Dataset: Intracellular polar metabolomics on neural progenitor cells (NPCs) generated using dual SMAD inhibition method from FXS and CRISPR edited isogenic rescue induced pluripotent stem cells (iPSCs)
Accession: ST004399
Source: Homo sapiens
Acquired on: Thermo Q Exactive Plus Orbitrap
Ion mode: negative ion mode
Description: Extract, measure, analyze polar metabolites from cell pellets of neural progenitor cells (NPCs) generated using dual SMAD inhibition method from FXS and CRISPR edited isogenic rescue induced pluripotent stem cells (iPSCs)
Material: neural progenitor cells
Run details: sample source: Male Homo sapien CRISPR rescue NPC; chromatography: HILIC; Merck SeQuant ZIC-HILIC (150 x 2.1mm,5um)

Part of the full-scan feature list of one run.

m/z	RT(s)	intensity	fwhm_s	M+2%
95.013	482	2.6e5	30	-
190.035	482	2.4e5	16	-
173.957	482	2.2e5	14	-
174.954	482	1.8e5	13	-
126.027	482	1.5e5	55	-
120.995	482	1.4e5	16	-
139.006	482	1.4e5	21	-
116.927	482	1.4e5	16	-
359.120	482	1.4e5	9	-
239.023	482	1.3e5	24	-
383.065	482	1.2e5	9	-
246.055	482	1.1e5	9	-
171.102	482	1.1e5	28	-
298.990	482	1.1e5	12	-
135.011	482	1.0e5	13	-
312.172	482	8.4e4	20	-
185.111	482	7.6e4	6	-
366.109	482	6.8e5	11	-
325.184	482	4.1e5	14	5
282.066	482	3.7e5	13	-
265.148	482	1.7e5	17	-
547.169	482	1.3e5	9	-
166.053	483	8.0e5	54	-
283.030	483	2.1e5	11	-
237.055	483	1.6e5	13	-
89.036	483	1.6e5	20	-
140.071	483	1.5e5	28	-
103.998	483	1.2e5	28	-
146.024	483	1.2e5	18	-
154.050	483	9.9e4	13	-
78.973	483	9.7e4	13	-
333.059	483	8.7e4	11	-
359.194	483	8.2e4	10	-
300.120	483	7.9e4	14	-
401.076	483	7.5e4	11	-
137.939	483	7.5e4	6	-
311.169	485	5.3e5	13	-
173.045	485	5.1e5	13	-
368.109	485	3.6e5	11	-
262.050	485	3.5e5	8	-
170.996	485	3.5e5	31	-
297.153	485	2.1e5	16	-
397.004	485	1.7e5	7	-
360.011	485	1.3e5	11	-
180.033	485	1.3e5	20	-
166.017	485	1.2e5	18	-
359.158	485	1.2e5	14	-
438.985	485	1.0e5	14	-
202.017	485	9.3e4	6	-
363.110	485	9.2e4	9	-
417.188	485	9.2e4	14	-
435.173	485	8.4e4	14	-
134.017	485	7.7e4	9	-
364.106	485	3.2e5	9	-
347.060	485	1.1e5	13	-
452.168	485	8.1e4	21	-
398.076	485	8.1e4	10	-
288.076	486	8.3e5	7	-
293.027	486	7.6e5	10	-
294.029	486	3.5e5	11	-
123.901	486	2.1e5	41	-
187.072	486	2.0e5	9	-
367.082	486	1.6e5	7	-
102.026	486	1.3e5	45	-
74.992	486	1.3e5	27	-
186.040	486	1.2e5	6	-
385.092	486	1.1e5	9	-
92.974	486	8.0e4	7	-
249.037	486	7.7e4	9	-
259.039	486	7.5e4	9	-
457.168	487	3.9e5	11	-
403.103	487	1.2e5	9	-
190.017	488	3.0e5	13	-
281.978	488	3.0e5	7	-
109.003	488	2.6e5	55	-
266.090	488	2.0e5	31	-
151.050	488	1.9e5	11	-
177.077	488	1.3e5	10	-
148.014	488	1.1e5	14	-
213.089	488	1.1e5	6	-
152.045	488	9.0e4	10	-
358.008	488	8.6e4	9	-
261.029	488	8.2e4	7	-
309.110	488	8.2e4	13	-
242.991	488	8.0e4	7	-
292.059	488	8.0e4	16	-
179.034	488	7.7e4	6	-
232.028	488	7.6e4	16	-
276.064	488	3.4e5	12	-
420.119	488	9.9e4	10	57
318.077	489	6.9e5	13	-
131.045	489	3.4e5	10	-
278.034	489	3.0e5	7	28
172.062	489	2.0e5	8	-
352.089	489	1.9e5	10	-
270.066	489	1.8e5	10	-
146.035	489	1.7e5	7	-
126.002	489	1.5e5	8	-
133.040	489	1.5e5	6	-
119.024	489	1.1e5	6	-
